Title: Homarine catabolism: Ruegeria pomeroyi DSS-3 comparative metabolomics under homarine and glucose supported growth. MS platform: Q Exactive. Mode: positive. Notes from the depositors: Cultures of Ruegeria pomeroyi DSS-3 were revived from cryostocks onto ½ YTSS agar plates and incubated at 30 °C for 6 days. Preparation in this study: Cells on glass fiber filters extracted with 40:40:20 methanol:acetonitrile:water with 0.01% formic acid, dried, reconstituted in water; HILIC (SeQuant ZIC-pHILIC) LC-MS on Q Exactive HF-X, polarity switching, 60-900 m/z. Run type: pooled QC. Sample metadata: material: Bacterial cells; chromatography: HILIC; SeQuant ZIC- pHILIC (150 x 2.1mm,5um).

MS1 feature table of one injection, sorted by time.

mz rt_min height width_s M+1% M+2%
138.088 10.73 1.1e5 40 - -
278.995 10.73 7.6e4 86 28 -
302.974 10.73 2.5e4 39 - -
208.170 10.73 2.0e4 87 - -
237.001 10.75 1.8e4 9 - -
263.074 10.75 1.8e4 22 - -
89.108 10.75 1.7e4 82 - -
119.072 10.75 1.6e4 33 - -
62.983 10.76 7.8e4 36 - -
182.131 10.76 2.5e4 30 - -
137.082 10.78 1.9e4 46 - -
237.988 10.78 1.9e4 40 - -
201.039 10.78 1.7e4 23 - -
101.035 10.78 1.6e4 26 - -
152.101 10.80 3.0e4 35 - -
184.075 10.80 1.9e4 52 - -
202.918 10.80 1.6e4 61 - -
189.087 10.80 1.6e4 12 - -
134.081 10.81 1.9e4 23 - -
239.021 10.81 1.6e4 27 - -
300.977 10.85 8.8e4 76 - -
124.004 10.85 2.9e4 68 - -
167.047 10.85 1.6e4 48 - -
165.031 10.85 1.6e4 31 - -
112.062 10.86 4.0e4 22 - -
120.056 10.86 2.1e4 21 - -
174.087 10.86 1.6e4 20 - -
86.097 10.88 2.1e4 22 - -
241.010 10.88 1.7e4 18 - -
193.134 10.88 1.6e4 27 - -
142.086 10.88 1.6e4 27 - -
115.123 10.89 6.5e4 94 - -
405.921 10.89 2.1e4 51 - -
252.046 10.89 1.7e4 19 - -
301.940 10.89 1.6e4 47 - -
120.078 10.89 1.6e4 31 - -
123.007 10.91 2.7e4 96 - -
301.978 10.91 2.1e4 64 - -
120.973 10.92 8.2e4 99 - -
143.049 10.92 5.2e4 70 - -
96.056 10.92 2.2e4 24 - -
137.984 10.94 5.4e4 101 - -
94.546 10.94 2.9e4 11 - -
186.944 10.96 8.2e4 83 - -
141.001 10.96 4.0e4 16 - -
279.957 10.96 1.7e4 12 - -
299.943 10.97 5.8e4 72 - -
164.101 10.97 3.6e4 37 - -
122.970 10.97 1.6e4 48 - -
161.999 10.99 3.0e4 69 - -
244.191 10.99 2.0e4 51 - -
269.011 10.99 1.7e4 69 - -
267.977 11.01 1.7e4 35 - -
317.941 11.01 1.7e4 60 - -
97.065 11.01 1.6e4 36 - -
141.001 11.05 3.9e4 9 - -
318.112 11.05 1.9e4 61 - -
188.128 11.05 1.6e4 38 - -
106.053 11.07 3.4e4 17 - -
119.084 11.07 1.8e4 47 - -
162.985 11.09 1.9e4 83 - -
194.078 11.10 2.7e4 14 - -
97.085 11.10 1.8e4 9 - -
255.087 11.12 2.6e4 11 - -
196.062 11.13 5.2e4 13 - -
73.533 11.13 2.1e4 15 - -
312.117 11.13 2.0e4 9 - -
167.013 11.13 1.7e4 73 - -
195.028 11.15 4.1e4 12 - -
137.038 11.15 2.7e4 11 - -
84.912 11.15 2.1e4 31 - -
235.913 11.15 2.0e4 20 - -
192.009 11.15 1.7e4 11 - -
94.547 11.16 2.7e4 12 - -
352.017 11.16 2.3e4 9 - -
254.053 11.16 1.8e4 13 - -
360.324 11.16 1.8e4 6 - -
197.096 11.18 8.2e4 14 - -
61.049 11.18 6.3e4 118 - -
134.101 11.18 5.6e4 13 - -
244.079 11.18 4.5e4 32 - -
238.123 11.18 4.3e4 13 - -
193.044 11.18 2.0e4 11 - -
228.232 11.18 2.0e4 60 - -
167.107 11.18 1.8e4 24 - -
61.062 11.18 1.8e4 50 - -
153.033 11.20 2.2e4 23 - -
128.107 11.20 1.9e4 12 - -
138.028 11.20 1.9e4 13 - -
94.546 11.21 4.9e4 25 - -
188.056 11.21 2.5e4 7 - -
232.019 11.21 2.0e4 10 - -
184.046 11.23 3.8e4 37 - -
261.113 11.23 2.0e4 8 - -
420.333 11.23 1.9e4 6 - -
92.071 11.26 2.4e4 6 - -
111.040 11.26 2.3e4 8 - -
127.073 11.27 4.7e4 46 - -
141.000 11.27 4.4e4 4 - -
242.223 11.27 2.5e4 11 - -
137.981 11.27 2.0e4 41 - -
84.012 11.27 1.6e4 36 - -
258.110 11.29 1.3e5 10 - -
143.049 11.29 6.7e4 47 - -
104.107 11.29 2.9e4 14 - -
227.266 11.29 2.6e4 22 - -
115.095 11.29 2.2e4 57 - -
114.055 11.29 1.9e4 22 - -
91.030 11.30 7.3e4 130 - -
352.259 11.30 3.9e4 6 - -
392.288 11.30 2.3e4 9 - -
152.032 11.32 7.1e4 11 - -
364.993 11.32 4.2e4 19 - -
85.029 11.32 3.9e4 13 - -
207.014 11.32 3.7e4 12 - -
227.262 11.32 3.5e4 17 - -
132.057 11.32 2.2e4 8 - -
291.078 11.32 2.2e4 7 - -
61.068 11.32 1.9e4 16 - -
249.031 11.33 4.6e4 17 - -
231.020 11.33 3.1e4 11 - -
195.975 11.33 2.9e4 26 - -
211.169 11.33 2.4e4 46 - -
85.042 11.33 2.3e4 8 - -
181.012 11.33 1.7e4 12 - -
315.115 11.35 8.7e4 10 - -
165.051 11.35 4.3e4 36 - -
100.025 11.35 3.9e4 93 - -
181.048 11.35 3.3e4 18 - -
336.327 11.35 2.8e4 14 - -
148.112 11.35 2.6e4 19 - -
315.301 11.35 2.6e4 16 - -
166.050 11.35 2.2e4 22 - -
193.159 11.35 2.1e4 14 - -
142.055 11.35 1.9e4 40 - -
198.128 11.35 1.9e4 12 - -
116.002 11.35 1.9e4 9 - -
355.061 11.35 1.8e4 5 - -
102.055 11.36 1.3e5 14 - -
251.099 11.36 9.5e4 14 - -
138.091 11.36 8.5e4 165 - -
337.097 11.36 8.3e4 11 - -
367.094 11.36 4.8e4 27 - -
213.022 11.36 2.8e4 15 - -
228.083 11.36 2.5e4 15 - -
253.097 11.36 2.2e4 5 - -
154.044 11.36 2.1e4 5 - -
142.123 11.36 2.0e4 39 - -
131.047 11.38 8.6e4 11 - -
225.054 11.38 7.6e4 11 - -
205.130 11.38 5.6e4 12 - -
112.040 11.38 3.7e4 15 - -
397.020 11.38 3.5e4 18 - -
212.070 11.38 3.2e4 12 - -
136.022 11.38 2.8e4 15 - -
337.109 11.38 2.8e4 7 - -
164.007 11.38 2.7e4 18 - -
141.047 11.38 2.7e4 6 - -
375.038 11.40 1.2e5 16 - -
129.066 11.40 1.1e5 14 - -
396.395 11.40 4.5e4 50 - -
111.081 11.40 2.6e4 14 - -
125.045 11.40 2.6e4 45 - -
315.002 11.40 2.3e4 9 - -
115.050 11.40 2.0e4 13 - -
416.052 11.41 6.6e4 17 33 -
453.015 11.41 4.2e4 10 - -
267.077 11.41 3.9e4 15 - -
146.616 11.41 3.5e4 13 - -
116.071 11.41 3.2e4 22 - -
147.539 11.41 2.9e4 10 - -
179.163 11.41 2.1e4 12 - -
97.085 11.41 1.9e4 10 - -
431.033 11.43 4.5e4 14 - -
226.050 11.43 3.8e4 14 - -
211.074 11.43 2.4e4 15 - -
128.071 11.43 1.7e4 18 - -
352.059 11.44 4.6e4 13 - -
133.061 11.44 3.8e4 17 - -
184.057 11.44 2.4e4 17 - -
89.108 11.44 1.8e4 15 - -
162.009 11.46 5.7e4 78 - -
183.029 11.46 4.3e4 73 - -
686.095 11.46 3.5e4 14 - -
168.044 11.46 3.1e4 82 - -
332.562 11.46 2.5e4 9 - -
109.076 11.46 2.4e4 16 - -
120.091 11.46 2.0e4 16 - -
111.067 11.46 1.9e4 13 - -
105.043 11.47 9.8e4 10 - -
415.017 11.47 4.3e4 10 - -
100.087 11.47 4.1e4 13 - -
84.058 11.47 3.3e4 21 - -
96.056 11.47 2.3e4 13 - -
131.118 11.47 2.3e4 12 - -
110.060 11.47 1.9e4 15 - -
123.056 11.49 9.5e4 35 - -
192.062 11.49 5.5e4 23 - -
166.071 11.49 4.7e4 41 - -
259.951 11.49 3.0e4 12 - -
